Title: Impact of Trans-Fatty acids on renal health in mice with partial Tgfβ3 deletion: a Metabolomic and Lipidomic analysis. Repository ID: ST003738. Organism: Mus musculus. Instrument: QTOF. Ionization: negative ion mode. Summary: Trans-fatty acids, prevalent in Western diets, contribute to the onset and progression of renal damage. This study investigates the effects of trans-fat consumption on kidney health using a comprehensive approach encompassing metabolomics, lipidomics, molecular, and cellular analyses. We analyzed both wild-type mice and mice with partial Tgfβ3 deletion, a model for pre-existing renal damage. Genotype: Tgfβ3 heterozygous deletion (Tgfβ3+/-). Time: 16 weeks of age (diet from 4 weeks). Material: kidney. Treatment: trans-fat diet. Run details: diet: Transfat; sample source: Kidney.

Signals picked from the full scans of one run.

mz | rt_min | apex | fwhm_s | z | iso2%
904.618 | 17.18 | 7.1e3 | 27 | 1 | -
849.669 | 17.18 | 5.6e3 | 26 | - | -
206.973 | 17.19 | 9.0e3 | 328 | - | -
1016.724 | 17.23 | 7.5e3 | 11 | 1 | 24
817.628 | 17.23 | 4.5e3 | 47 | 1 | -
882.618 | 17.24 | 5.3e3 | 109 | 1 | -
774.413 | 17.26 | 1.0e4 | 17 | - | -
755.489 | 17.26 | 8.2e3 | 18 | 1 | -
828.656 | 17.26 | 6.4e3 | 13 | - | -
776.413 | 17.26 | 4.5e3 | 18 | 1 | -
764.385 | 17.28 | 6.1e3 | 18 | 1 | 72
784.442 | 17.29 | 6.3e3 | 17 | 1 | 18
729.490 | 17.29 | 4.8e3 | 16 | 1 | 17
775.417 | 17.31 | 5.0e3 | 17 | - | -
776.560 | 17.33 | 5.2e4 | 17 | 1 | -
844.547 | 17.34 | 5.7e3 | 17 | 1 | -
892.619 | 17.43 | 3.5e4 | 17 | 1 | 20
855.660 | 17.44 | 2.8e4 | 38 | 1 | 17
664.589 | 17.54 | 4.5e4 | 12 | 1 | 10
763.505 | 17.54 | 1.1e4 | 12 | 1 | 16
753.478 | 17.54 | 5.5e3 | 13 | 1 | -
681.579 | 17.54 | 4.3e3 | 14 | 1 | -
859.626 | 17.56 | 4.2e3 | 27 | - | -
728.560 | 17.59 | 1.7e4 | 16 | 1 | -
373.954 | 17.59 | 4.1e3 | 26 | 1 | -
858.623 | 17.66 | 8.0e3 | 30 | - | -
888.623 | 17.73 | 1.6e4 | 15 | 1 | 22
790.401 | 17.73 | 7.4e3 | 12 | 1 | 76
778.573 | 17.74 | 1.3e4 | 16 | 1 | -
800.429 | 17.76 | 1.2e4 | 23 | 1 | 40
781.505 | 17.76 | 1.1e4 | 20 | 1 | 13
755.505 | 17.76 | 6.1e3 | 20 | 1 | 15
811.459 | 17.79 | 5.5e3 | 20 | - | -
789.535 | 17.81 | 5.7e3 | 33 | 1 | -
690.604 | 17.83 | 2.2e4 | 22 | 1 | 13
816.399 | 17.83 | 4.2e3 | 22 | - | -
824.429 | 17.84 | 1.3e4 | 18 | 1 | 42
834.458 | 17.86 | 1.5e4 | 14 | 1 | 16
805.505 | 17.86 | 1.1e4 | 16 | 1 | 17
779.503 | 17.86 | 8.6e3 | 17 | 1 | -
854.672 | 17.86 | 4.1e3 | 20 | - | -
810.456 | 17.88 | 1.0e4 | 22 | - | -
820.479 | 17.88 | 6.6e3 | 14 | 1 | 20
814.400 | 17.89 | 5.7e3 | 23 | 1 | -
792.610 | 17.93 | 6.4e3 | 51 | - | -
843.659 | 17.93 | 6.3e3 | 33 | 1 | -
866.623 | 18.01 | 4.4e3 | 111 | - | -
899.646 | 18.04 | 1.1e4 | 26 | 1 | -
831.661 | 18.08 | 1.2e5 | 24 | 1 | 12
906.635 | 18.26 | 4.0e4 | 15 | 1 | 20
678.604 | 18.31 | 7.7e3 | 11 | 1 | 13
807.520 | 18.38 | 4.2e3 | 13 | 1 | 27
816.416 | 18.39 | 4.7e3 | 14 | 1 | 75
826.444 | 18.41 | 7.0e3 | 13 | 1 | 45
666.605 | 18.44 | 4.1e4 | 11 | 1 | 10
755.493 | 18.44 | 6.0e3 | 11 | 1 | 41
765.521 | 18.46 | 1.0e4 | 11 | 1 | -
858.679 | 18.66 | 4.1e4 | 59 | - | -
856.686 | 18.68 | 1.1e4 | 11 | - | -
890.639 | 18.73 | 1.1e4 | 17 | 1 | 23
857.677 | 18.74 | 8.5e4 | 57 | - | -
802.445 | 18.74 | 4.2e3 | 13 | 1 | 37
925.662 | 18.76 | 8.1e3 | 59 | - | -
926.665 | 18.81 | 4.4e3 | 62 | - | -
458.002 | 18.89 | 6.4e3 | 263 | 1 | -
309.963 | 18.96 | 8.0e3 | 472 | - | -
846.678 | 19.01 | 8.9e3 | 44 | 1 | 10
692.621 | 19.03 | 6.6e4 | 12 | 1 | 10
791.537 | 19.03 | 1.5e4 | 12 | 1 | 16
781.508 | 19.03 | 7.5e3 | 11 | 1 | -
709.610 | 19.03 | 4.9e3 | 12 | 1 | -
845.675 | 19.14 | 1.7e4 | 44 | - | -
680.620 | 19.14 | 9.2e3 | 12 | 1 | -
383.982 | 19.34 | 2.3e4 | 288 | - | -
373.954 | 19.48 | 7.6e3 | 257 | - | -
384.983 | 19.58 | 6.5e3 | 287 | - | -
338.984 | 19.61 | 5.3e3 | 290 | - | -
294.994 | 19.68 | 4.4e3 | 288 | - | -
927.677 | 19.74 | 7.2e3 | 47 | - | -
859.691 | 19.78 | 6.6e4 | 41 | 1 | -
694.636 | 19.83 | 5.7e4 | 10 | 1 | 11
793.552 | 19.83 | 1.1e4 | 12 | 1 | 18
783.523 | 19.83 | 5.7e3 | 11 | 1 | 54
861.697 | 19.88 | 9.1e3 | 42 | 1 | -
532.020 | 20.09 | 4.2e3 | 287 | - | -
264.965 | 20.16 | 4.2e3 | 481 | - | -
220.976 | 20.96 | 4.1e3 | 465 | - | -
100.934 | 21.18 | 2.3e4 | 993 | - | -
180.973 | 21.71 | 4.4e3 | 5 | - | -
235.942 | 21.84 | 6.2e3 | 178 | - | -
118.993 | 22.61 | 4.2e3 | 753 | - | -
330.980 | 22.76 | 6.2e4 | 145 | 1 | -
594.963 | 22.76 | 1.7e4 | 132 | - | -
430.974 | 22.78 | 5.7e4 | 138 | 1 | -
530.967 | 22.78 | 4.4e4 | 145 | 1 | -
644.959 | 22.78 | 2.3e4 | 139 | - | -
380.977 | 22.79 | 6.3e4 | 133 | 1 | -
480.970 | 22.81 | 5.1e4 | 139 | 1 | -
694.956 | 22.81 | 2.7e4 | 153 | 1 | -
156.996 | 22.81 | 1.6e4 | 701 | - | -
